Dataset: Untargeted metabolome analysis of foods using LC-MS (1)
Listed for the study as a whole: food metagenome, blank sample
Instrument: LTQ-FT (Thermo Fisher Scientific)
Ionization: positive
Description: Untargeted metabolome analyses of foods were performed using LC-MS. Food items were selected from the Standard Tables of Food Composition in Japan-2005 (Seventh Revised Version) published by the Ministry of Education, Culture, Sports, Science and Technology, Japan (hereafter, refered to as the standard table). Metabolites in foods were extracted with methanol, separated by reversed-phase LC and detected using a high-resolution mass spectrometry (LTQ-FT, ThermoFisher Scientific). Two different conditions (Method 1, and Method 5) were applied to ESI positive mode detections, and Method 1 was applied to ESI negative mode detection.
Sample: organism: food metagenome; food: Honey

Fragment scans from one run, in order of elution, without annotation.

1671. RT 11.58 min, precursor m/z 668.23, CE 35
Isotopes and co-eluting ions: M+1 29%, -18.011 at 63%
267.319 57
310.019 58
324.319 46
324.974 112
325.828 100
342.791 128
385.285 42
470.329 151
486.694 499
487.955 679
504.465 99
529.924 114
576.529 78
577.740 76
578.461 35
613.542 104
649.715 999
650.696 434
654.866 496

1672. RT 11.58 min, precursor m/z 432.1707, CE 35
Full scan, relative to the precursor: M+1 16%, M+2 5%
144.913 38
162.928 77
251.977 35
270.039 50
271.042 43
289.049 89
324.938 999
414.098 318

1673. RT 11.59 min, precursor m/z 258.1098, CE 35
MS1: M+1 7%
103.967 999

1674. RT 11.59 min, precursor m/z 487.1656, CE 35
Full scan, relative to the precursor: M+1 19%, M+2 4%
145.122 24
270.935 80
289.062 100
325.080 999
415.290 20
450.762 31
468.539 149
469.445 20

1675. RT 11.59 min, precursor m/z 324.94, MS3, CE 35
126.752 38
144.877 545
162.775 999
246.871 57
253.063 157
288.959 520

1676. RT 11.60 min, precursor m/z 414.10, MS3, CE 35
162.722 86
234.206 117
288.984 47
295.129 132
323.281 88
324.696 184
378.436 121
396.169 999

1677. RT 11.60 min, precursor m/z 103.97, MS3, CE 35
57.647 126
59.867 999

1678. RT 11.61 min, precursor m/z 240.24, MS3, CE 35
181.024 999
194.081 562

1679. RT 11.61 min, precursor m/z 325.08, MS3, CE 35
144.917 441
163.056 739
235.283 552
271.263 812
289.029 999

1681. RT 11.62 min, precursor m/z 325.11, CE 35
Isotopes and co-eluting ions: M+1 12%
96.895 31
109.024 34
126.924 167
144.862 480
162.868 999
246.896 27
253.009 59
258.884 45
268.156 407
269.281 148
270.932 549
288.355 189
288.975 612
306.890 96

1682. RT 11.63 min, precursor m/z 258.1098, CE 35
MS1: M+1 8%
103.959 999

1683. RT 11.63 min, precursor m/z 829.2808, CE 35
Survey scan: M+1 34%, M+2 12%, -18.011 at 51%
324.810 728
381.206 414
486.675 999
634.264 226
648.694 473
690.736 235
793.521 352

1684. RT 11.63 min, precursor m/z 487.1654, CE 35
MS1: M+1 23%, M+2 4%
144.938 89
162.900 129
270.913 90
289.297 27
324.888 999
468.131 46
475.038 139

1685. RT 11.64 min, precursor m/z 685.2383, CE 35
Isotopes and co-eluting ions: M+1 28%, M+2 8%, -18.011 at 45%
286.968 163
325.946 308
335.738 123
368.136 92
371.422 101
486.536 163
489.088 91
525.368 226
537.525 396
547.080 340
596.278 405
627.305 82
668.151 264
669.513 999

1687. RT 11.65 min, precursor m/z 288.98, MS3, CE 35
98.908 25
117.134 104
127.037 76
142.829 66
144.686 34
162.802 58
172.960 98
192.971 86
207.043 37
210.716 136
225.172 104
241.037 70
243.160 239
245.036 105
253.151 37
271.252 999

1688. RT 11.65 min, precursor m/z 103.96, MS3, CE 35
59.959 999

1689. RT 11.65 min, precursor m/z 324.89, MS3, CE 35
162.819 999
204.914 657
258.773 352
271.499 722
288.552 959

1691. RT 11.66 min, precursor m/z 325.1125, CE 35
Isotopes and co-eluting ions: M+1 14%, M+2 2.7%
96.930 24
108.987 20
126.973 124
144.840 431
162.890 999
246.930 23
253.004 54
258.883 69
268.098 147
269.261 57
271.022 500
288.230 94
288.869 594
306.893 77

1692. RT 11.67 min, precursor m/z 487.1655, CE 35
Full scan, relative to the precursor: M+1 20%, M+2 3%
144.870 194
162.848 108
238.955 24
271.007 222
289.171 62
325.000 999
337.303 39
384.929 27
468.885 104

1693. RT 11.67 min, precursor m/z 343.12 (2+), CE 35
162.726 25
249.635 21
258.932 21
289.014 129
324.181 42
325.016 999
326.021 24

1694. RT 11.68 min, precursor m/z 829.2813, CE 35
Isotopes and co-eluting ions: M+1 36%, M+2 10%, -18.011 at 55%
256.136 233
273.212 129
314.204 123
442.402 999
505.539 100
518.692 414
648.486 363
649.136 123
751.695 264
774.855 535
792.413 327

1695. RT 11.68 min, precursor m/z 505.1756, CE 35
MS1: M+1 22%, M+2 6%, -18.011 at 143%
178.203 210
197.060 263
208.036 155
266.170 204
271.243 153
324.181 298
325.064 415
342.398 235
359.309 39
468.789 60
486.090 172
486.978 999
493.277 493
493.916 453

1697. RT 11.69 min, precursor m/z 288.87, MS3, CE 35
117.178 71
122.860 46
127.026 95
128.974 122
145.137 55
163.243 125
199.120 109
211.012 50
225.140 145
228.838 46
253.035 139
271.010 999

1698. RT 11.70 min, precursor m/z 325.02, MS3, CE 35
96.795 171
127.014 71
128.948 69
144.941 507
154.466 68
161.874 24
162.904 999
252.363 143
253.002 39
259.101 30
270.757 226
289.111 449

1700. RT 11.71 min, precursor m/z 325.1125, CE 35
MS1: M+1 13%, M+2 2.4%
96.940 30
126.991 126
144.927 419
162.828 999
246.905 46
252.870 73
259.028 72
268.180 74
269.237 33
270.956 515
288.308 113
288.995 680
307.162 45

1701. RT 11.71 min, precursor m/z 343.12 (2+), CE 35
162.977 27
288.944 40
290.141 20
324.967 999
325.987 20

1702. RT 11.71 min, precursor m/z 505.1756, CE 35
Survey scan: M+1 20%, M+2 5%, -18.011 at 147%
282.714 63
324.901 435
335.314 535
336.950 50
342.323 214
445.256 91
461.553 248
486.586 999
487.457 300
493.812 361

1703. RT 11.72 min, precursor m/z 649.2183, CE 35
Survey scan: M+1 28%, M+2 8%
270.968 248
289.148 153
325.073 999
326.143 239
342.327 93
366.406 330
379.303 69
487.801 419
488.474 110
535.384 77
566.293 77
614.237 43
631.657 101
632.441 226
633.528 109

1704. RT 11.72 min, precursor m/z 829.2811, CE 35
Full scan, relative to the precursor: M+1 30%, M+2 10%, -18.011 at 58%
379.408 999
383.393 413
413.319 339
430.073 283
487.038 598
521.225 592
634.595 436
693.021 331
800.580 671
810.713 786

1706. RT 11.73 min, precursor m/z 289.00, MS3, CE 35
96.812 39
117.089 129
126.887 288
127.521 83
145.129 93
162.824 102
199.179 40
203.352 34
207.096 37
211.141 68
214.656 54
216.992 66
223.196 330
224.878 49
228.964 122
243.080 107
252.154 71
253.219 111
258.927 45
270.994 999
